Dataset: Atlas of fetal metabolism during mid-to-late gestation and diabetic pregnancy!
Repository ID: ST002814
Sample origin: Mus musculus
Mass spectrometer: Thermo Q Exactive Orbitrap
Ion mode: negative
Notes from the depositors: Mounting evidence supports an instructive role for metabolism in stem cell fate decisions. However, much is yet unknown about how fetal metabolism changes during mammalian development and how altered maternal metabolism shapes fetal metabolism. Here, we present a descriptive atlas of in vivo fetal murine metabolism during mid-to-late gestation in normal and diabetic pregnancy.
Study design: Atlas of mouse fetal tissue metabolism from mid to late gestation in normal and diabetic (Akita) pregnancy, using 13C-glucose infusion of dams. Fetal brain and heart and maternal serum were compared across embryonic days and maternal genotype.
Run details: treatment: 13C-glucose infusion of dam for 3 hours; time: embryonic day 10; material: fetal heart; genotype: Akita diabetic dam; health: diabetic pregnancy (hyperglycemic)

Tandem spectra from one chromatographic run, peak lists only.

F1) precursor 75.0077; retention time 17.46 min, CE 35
mz:75.0076 ab:100
mz:72.9919 ab:5
mz:72.1203 ab:2
mz:69.0866 ab:2
mz:66.8630 ab:1
mz:64.5055 ab:2

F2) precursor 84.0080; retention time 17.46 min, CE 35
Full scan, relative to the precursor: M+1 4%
mz:66.6472 ab:82
mz:63.1298 ab:100
mz:61.9212 ab:80
mz:55.7459 ab:83
mz:51.8202 ab:78

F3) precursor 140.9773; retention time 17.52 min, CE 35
mz:74.9926 ab:100
mz:56.9946 ab:5

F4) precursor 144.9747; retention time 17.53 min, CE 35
mz:101.0594 ab:4
mz:100.9846 ab:19
mz:99.0416 ab:11
mz:60.9919 ab:16
mz:56.9946 ab:100

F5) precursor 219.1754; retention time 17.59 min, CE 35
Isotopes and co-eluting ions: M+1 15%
mz:219.2544 ab:1
mz:219.2204 ab:1
mz:219.1755 ab:100
mz:219.1406 ab:1
mz:219.0843 ab:1

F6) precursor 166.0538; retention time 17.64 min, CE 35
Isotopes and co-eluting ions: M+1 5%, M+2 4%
mz:166.0536 ab:100
mz:122.0316 ab:1
mz:80.9640 ab:3
mz:79.9562 ab:32

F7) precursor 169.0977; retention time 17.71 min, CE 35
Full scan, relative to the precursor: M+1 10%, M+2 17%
mz:169.0977 ab:100
mz:150.9373 ab:10
mz:143.1024 ab:7
mz:125.0962 ab:15
mz:94.9920 ab:12
mz:71.0126 ab:7
mz:53.0019 ab:6

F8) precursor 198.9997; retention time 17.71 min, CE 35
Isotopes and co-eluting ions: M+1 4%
mz:154.9588 ab:9
mz:146.9868 ab:15
mz:128.9960 ab:100
mz:90.9704 ab:3
mz:68.9946 ab:24
mz:58.9927 ab:20

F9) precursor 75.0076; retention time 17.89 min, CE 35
mz:75.0076 ab:100
mz:72.9920 ab:5
mz:60.0291 ab:2
mz:59.9438 ab:1
mz:59.5663 ab:1
mz:57.9401 ab:2

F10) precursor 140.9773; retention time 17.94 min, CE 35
mz:117.0395 ab:3
mz:74.9926 ab:100
mz:56.9945 ab:3

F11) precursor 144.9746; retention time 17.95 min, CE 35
mz:101.0595 ab:7
mz:100.9846 ab:16
mz:99.0415 ab:9
mz:83.0489 ab:7
mz:60.9920 ab:17
mz:56.9946 ab:100

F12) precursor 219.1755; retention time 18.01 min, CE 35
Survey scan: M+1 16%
mz:219.1754 ab:100
mz:78.9578 ab:1

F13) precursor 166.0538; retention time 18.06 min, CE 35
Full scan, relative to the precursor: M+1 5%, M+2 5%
mz:166.0536 ab:100
mz:80.9640 ab:3
mz:79.9561 ab:33

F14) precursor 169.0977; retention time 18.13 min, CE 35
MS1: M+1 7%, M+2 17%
mz:169.0983 ab:100
mz:150.9375 ab:9
mz:125.0972 ab:11
mz:123.0562 ab:8
mz:94.9923 ab:14
mz:71.0130 ab:8
mz:60.0693 ab:7

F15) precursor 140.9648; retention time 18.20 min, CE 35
mz:74.9926 ab:100

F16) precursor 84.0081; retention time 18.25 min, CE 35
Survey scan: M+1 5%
mz:70.7669 ab:84
mz:63.0390 ab:100

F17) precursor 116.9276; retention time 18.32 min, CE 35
mz:116.9276 ab:88
mz:99.9248 ab:11
mz:90.9702 ab:8
mz:74.9926 ab:28
mz:73.0283 ab:24
mz:72.9687 ab:36
mz:60.9919 ab:100

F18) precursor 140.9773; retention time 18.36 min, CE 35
mz:74.9926 ab:100
mz:56.9946 ab:3

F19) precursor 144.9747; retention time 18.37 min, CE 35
mz:101.0595 ab:9
mz:100.9843 ab:16
mz:99.0418 ab:4
mz:83.0887 ab:4
mz:83.0487 ab:5
mz:60.9919 ab:12
mz:56.9946 ab:100

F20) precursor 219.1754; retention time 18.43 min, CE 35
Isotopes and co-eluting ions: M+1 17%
mz:219.2510 ab:1
mz:219.2096 ab:1
mz:219.1755 ab:100
mz:219.1315 ab:1
mz:219.0871 ab:1

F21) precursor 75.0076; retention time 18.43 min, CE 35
mz:75.0076 ab:100
mz:73.1705 ab:2
mz:73.0282 ab:2
mz:72.9920 ab:6
mz:67.8338 ab:2
mz:52.5374 ab:1

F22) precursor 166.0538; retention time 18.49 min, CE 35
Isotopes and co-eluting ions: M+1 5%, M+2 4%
mz:166.0537 ab:100
mz:80.9640 ab:3
mz:79.9562 ab:32

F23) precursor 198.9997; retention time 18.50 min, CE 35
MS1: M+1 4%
mz:154.9592 ab:13
mz:146.9868 ab:15
mz:128.9960 ab:100
mz:90.9701 ab:4
mz:68.9946 ab:25
mz:58.9927 ab:21

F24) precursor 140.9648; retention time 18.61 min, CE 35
mz:74.9926 ab:100

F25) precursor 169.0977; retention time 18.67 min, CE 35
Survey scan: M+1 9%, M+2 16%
mz:169.0978 ab:100
mz:125.0964 ab:11
mz:94.9918 ab:16
mz:51.9682 ab:6

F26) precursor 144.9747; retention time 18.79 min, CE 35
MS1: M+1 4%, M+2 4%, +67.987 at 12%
mz:101.0597 ab:6
mz:100.9845 ab:14
mz:99.0802 ab:4
mz:99.0413 ab:5
mz:83.0490 ab:5
mz:60.9918 ab:12
mz:56.9946 ab:100

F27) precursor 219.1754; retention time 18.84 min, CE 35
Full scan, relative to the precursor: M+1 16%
mz:219.2510 ab:1
mz:219.2101 ab:1
mz:219.1754 ab:100
mz:219.1301 ab:1
mz:219.0905 ab:1

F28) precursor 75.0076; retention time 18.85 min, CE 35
mz:75.0076 ab:100
mz:72.9920 ab:6
mz:71.8700 ab:1
mz:56.8048 ab:1
mz:55.7119 ab:2

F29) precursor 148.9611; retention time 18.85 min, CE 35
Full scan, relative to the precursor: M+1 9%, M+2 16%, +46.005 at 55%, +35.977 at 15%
mz:148.9614 ab:100
mz:100.0337 ab:13
mz:95.2875 ab:11
mz:91.2454 ab:12
mz:88.5983 ab:11
mz:88.4701 ab:10
mz:74.9926 ab:39
mz:68.6818 ab:9
mz:66.3829 ab:10
mz:60.5230 ab:10

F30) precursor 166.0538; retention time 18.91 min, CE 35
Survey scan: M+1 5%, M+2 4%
mz:166.0537 ab:100
mz:80.9640 ab:3
mz:79.9562 ab:32

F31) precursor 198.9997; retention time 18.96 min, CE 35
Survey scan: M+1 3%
mz:154.9591 ab:11
mz:146.9867 ab:14
mz:128.9959 ab:100
mz:90.9702 ab:4
mz:68.9946 ab:29
mz:58.9927 ab:24

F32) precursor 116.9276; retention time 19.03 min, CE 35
mz:116.9275 ab:100
mz:115.0154 ab:3
mz:112.0389 ab:3
mz:103.0349 ab:3
mz:99.9249 ab:16
mz:99.0074 ab:4
mz:90.9700 ab:9
mz:86.0443 ab:3
mz:74.9926 ab:35
mz:73.0283 ab:34
mz:72.9686 ab:38
mz:60.9919 ab:95

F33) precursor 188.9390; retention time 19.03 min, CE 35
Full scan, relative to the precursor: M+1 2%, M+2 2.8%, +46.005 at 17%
mz:188.9389 ab:100
mz:162.9593 ab:4
mz:148.9613 ab:23
mz:114.9637 ab:13
mz:99.0417 ab:3
mz:74.9926 ab:4
mz:59.9841 ab:10
mz:56.9946 ab:66

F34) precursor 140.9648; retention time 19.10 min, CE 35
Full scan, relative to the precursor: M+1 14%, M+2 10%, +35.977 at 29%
mz:74.9926 ab:100

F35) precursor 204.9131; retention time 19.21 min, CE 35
mz:204.9134 ab:100
mz:197.8574 ab:5
mz:120.9715 ab:34
mz:114.9637 ab:17
mz:72.9685 ab:11
mz:59.9840 ab:20
mz:56.9946 ab:74

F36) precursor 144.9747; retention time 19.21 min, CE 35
mz:101.0598 ab:10
mz:100.9844 ab:26
mz:99.0415 ab:7
mz:86.9791 ab:4
mz:60.9918 ab:13
mz:56.9946 ab:100

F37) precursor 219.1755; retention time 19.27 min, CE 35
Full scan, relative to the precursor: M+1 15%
mz:219.2674 ab:1
mz:219.1754 ab:100
mz:219.1392 ab:1
mz:219.1321 ab:1
mz:219.0954 ab:1

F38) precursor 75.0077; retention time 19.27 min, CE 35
mz:75.0076 ab:100
mz:72.9921 ab:4
mz:70.7786 ab:1
mz:69.3810 ab:2
mz:64.1122 ab:2
mz:58.3566 ab:1
mz:54.5979 ab:2

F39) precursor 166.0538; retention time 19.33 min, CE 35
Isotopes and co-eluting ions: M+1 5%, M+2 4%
mz:166.0537 ab:100
mz:80.9641 ab:2
mz:79.9562 ab:34

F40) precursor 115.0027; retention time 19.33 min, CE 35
mz:115.0025 ab:12
mz:103.9074 ab:4
mz:74.9924 ab:13
mz:71.0489 ab:10
mz:71.0127 ab:100
mz:68.9945 ab:12

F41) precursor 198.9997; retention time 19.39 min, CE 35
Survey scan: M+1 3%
mz:154.9593 ab:11
mz:146.9868 ab:14
mz:128.9960 ab:100
mz:90.9702 ab:3
mz:68.9946 ab:24
mz:58.9927 ab:23

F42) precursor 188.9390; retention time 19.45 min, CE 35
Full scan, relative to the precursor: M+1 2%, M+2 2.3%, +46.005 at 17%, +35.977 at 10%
mz:188.9389 ab:100
mz:162.9583 ab:3
mz:148.9609 ab:19
mz:139.0202 ab:2
mz:114.9639 ab:13
mz:99.0416 ab:4
mz:92.9437 ab:2
mz:74.9928 ab:4
mz:59.9840 ab:9
mz:56.9946 ab:55

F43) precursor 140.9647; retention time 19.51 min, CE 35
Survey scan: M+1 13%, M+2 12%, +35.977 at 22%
mz:74.9926 ab:100

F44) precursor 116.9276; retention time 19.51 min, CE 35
mz:116.9274 ab:80
mz:99.9244 ab:18
mz:99.0074 ab:6
mz:90.9701 ab:7
mz:74.9926 ab:35
mz:73.0283 ab:34
mz:72.9685 ab:46
mz:60.9919 ab:100
mz:59.0125 ab:6

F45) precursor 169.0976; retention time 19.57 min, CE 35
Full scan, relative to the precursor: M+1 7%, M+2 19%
mz:169.0977 ab:100
mz:150.9376 ab:12
mz:128.0798 ab:7
mz:125.0963 ab:8
mz:94.9919 ab:30
mz:71.0127 ab:10
mz:54.9758 ab:6

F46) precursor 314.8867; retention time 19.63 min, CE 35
mz:314.8846 ab:83
mz:296.8749 ab:100
mz:278.2387 ab:6
mz:274.8944 ab:14
mz:248.9279 ab:9
mz:65.0327 ab:4

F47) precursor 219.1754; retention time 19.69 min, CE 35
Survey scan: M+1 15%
mz:219.2610 ab:1
mz:219.2197 ab:1
mz:219.1982 ab:1
mz:219.1754 ab:100
mz:219.1013 ab:1
mz:219.0791 ab:1

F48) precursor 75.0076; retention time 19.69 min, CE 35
mz:75.0076 ab:100
mz:72.9919 ab:6

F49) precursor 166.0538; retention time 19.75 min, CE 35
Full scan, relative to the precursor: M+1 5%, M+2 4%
mz:166.0536 ab:100
mz:80.9640 ab:3
mz:79.9562 ab:33

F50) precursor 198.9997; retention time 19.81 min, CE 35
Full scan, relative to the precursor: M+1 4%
mz:154.9590 ab:14
mz:146.9869 ab:14
mz:128.9959 ab:100
mz:90.9702 ab:4
mz:68.9946 ab:23
mz:58.9927 ab:21

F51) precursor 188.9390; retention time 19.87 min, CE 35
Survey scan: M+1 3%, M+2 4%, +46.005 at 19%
mz:188.9388 ab:100
mz:162.9600 ab:5
mz:148.9612 ab:30
mz:145.9854 ab:2
mz:114.9640 ab:12
mz:99.0417 ab:3
mz:74.9928 ab:4
mz:59.9842 ab:9
mz:56.9946 ab:53

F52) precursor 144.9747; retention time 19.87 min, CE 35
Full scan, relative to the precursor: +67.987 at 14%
mz:101.0598 ab:8
mz:100.9845 ab:19
mz:99.0805 ab:4
mz:99.0417 ab:7
mz:60.9919 ab:13
mz:56.9946 ab:100
mz:50.9188 ab:4

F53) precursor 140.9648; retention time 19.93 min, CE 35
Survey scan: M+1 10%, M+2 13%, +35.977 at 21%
mz:117.0396 ab:4
mz:74.9926 ab:100

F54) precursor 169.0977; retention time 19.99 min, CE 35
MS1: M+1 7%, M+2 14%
mz:169.0975 ab:100
mz:150.9376 ab:12
mz:146.1550 ab:7
mz:125.0964 ab:26
mz:94.9919 ab:15
mz:63.9846 ab:7

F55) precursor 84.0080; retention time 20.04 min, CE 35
mz:74.2625 ab:100
mz:65.6628 ab:93
mz:63.1039 ab:89
mz:57.9440 ab:88
mz:57.1952 ab:91
mz:50.6686 ab:93

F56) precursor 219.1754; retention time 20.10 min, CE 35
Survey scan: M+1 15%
mz:219.2560 ab:1
mz:219.2212 ab:1
mz:219.1754 ab:100
mz:219.1358 ab:1
mz:219.0828 ab:1

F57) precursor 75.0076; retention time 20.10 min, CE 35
mz:75.0076 ab:100
mz:72.9919 ab:5
mz:50.8824 ab:1

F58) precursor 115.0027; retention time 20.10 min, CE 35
mz:115.0027 ab:9
mz:87.0557 ab:6
mz:74.9926 ab:13
mz:71.0491 ab:12
mz:71.0126 ab:100
mz:68.9946 ab:13
mz:66.0787 ab:4
mz:59.0126 ab:9

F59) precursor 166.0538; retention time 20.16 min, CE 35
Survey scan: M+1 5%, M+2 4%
mz:166.0536 ab:100
mz:80.9640 ab:3
mz:79.9562 ab:38

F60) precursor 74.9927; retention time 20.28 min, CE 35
mz:74.9926 ab:100
mz:72.9919 ab:8
mz:72.5013 ab:3
mz:66.9075 ab:3

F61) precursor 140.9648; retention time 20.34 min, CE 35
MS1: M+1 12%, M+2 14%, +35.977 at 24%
mz:74.9927 ab:100

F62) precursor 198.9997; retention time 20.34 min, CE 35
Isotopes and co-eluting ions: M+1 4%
mz:154.9593 ab:15
mz:146.9866 ab:14
mz:132.9833 ab:4
mz:128.9960 ab:100
mz:90.9702 ab:4
mz:68.9946 ab:26
mz:58.9927 ab:20

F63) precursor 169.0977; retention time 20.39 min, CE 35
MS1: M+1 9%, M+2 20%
mz:169.0978 ab:100
mz:150.9371 ab:9
mz:115.9993 ab:9
mz:102.0510 ab:9
mz:94.9920 ab:27

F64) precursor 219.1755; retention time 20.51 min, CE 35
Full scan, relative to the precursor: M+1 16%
mz:219.2658 ab:1
mz:219.2184 ab:1
mz:219.2124 ab:1
mz:219.1755 ab:100
mz:219.0976 ab:1

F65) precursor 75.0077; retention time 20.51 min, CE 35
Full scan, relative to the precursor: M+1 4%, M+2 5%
mz:75.0076 ab:100
mz:72.9919 ab:5
mz:69.4820 ab:2
mz:69.4768 ab:1
mz:67.5138 ab:2
mz:62.6129 ab:2
mz:61.0518 ab:1
mz:58.1628 ab:1
mz:52.4288 ab:1
mz:51.8705 ab:2

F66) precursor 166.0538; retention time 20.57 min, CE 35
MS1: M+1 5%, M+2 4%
mz:166.0536 ab:100
mz:80.9640 ab:3
mz:79.9562 ab:36

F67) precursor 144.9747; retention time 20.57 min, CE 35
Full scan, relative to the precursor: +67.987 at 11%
mz:101.0596 ab:9
mz:100.9844 ab:19
mz:99.0420 ab:5
mz:96.9826 ab:4
mz:92.9104 ab:4
mz:83.0487 ab:5
mz:64.0351 ab:3
mz:60.9919 ab:12
mz:59.0126 ab:5
mz:56.9946 ab:100

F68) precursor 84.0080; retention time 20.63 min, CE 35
mz:81.5328 ab:95
mz:75.8063 ab:100
mz:58.0881 ab:85
mz:52.1067 ab:92

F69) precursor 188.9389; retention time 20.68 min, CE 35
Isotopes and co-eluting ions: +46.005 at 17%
mz:188.9388 ab:100
mz:162.9597 ab:7
mz:148.9612 ab:37
mz:114.9636 ab:13
mz:99.0415 ab:7
mz:74.9926 ab:4
mz:59.9841 ab:9
mz:56.9946 ab:69

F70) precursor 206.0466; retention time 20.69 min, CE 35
mz:166.0536 ab:100
mz:79.9562 ab:6

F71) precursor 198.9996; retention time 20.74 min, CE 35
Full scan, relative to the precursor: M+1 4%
mz:154.9592 ab:13
mz:146.9866 ab:16
mz:128.9959 ab:100
mz:90.9701 ab:4
mz:68.9946 ab:26
mz:58.9927 ab:26

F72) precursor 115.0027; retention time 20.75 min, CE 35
mz:115.0027 ab:11
mz:74.9926 ab:19
mz:71.0491 ab:11
mz:71.0127 ab:100
mz:68.9946 ab:11
mz:59.0128 ab:5

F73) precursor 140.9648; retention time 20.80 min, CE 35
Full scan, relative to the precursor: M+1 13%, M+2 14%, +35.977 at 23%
mz:74.9927 ab:100

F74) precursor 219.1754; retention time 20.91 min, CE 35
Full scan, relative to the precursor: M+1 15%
mz:219.2666 ab:1
mz:219.2202 ab:1
mz:219.1755 ab:100
mz:219.1408 ab:1
mz:219.0959 ab:1
mz:219.0750 ab:1
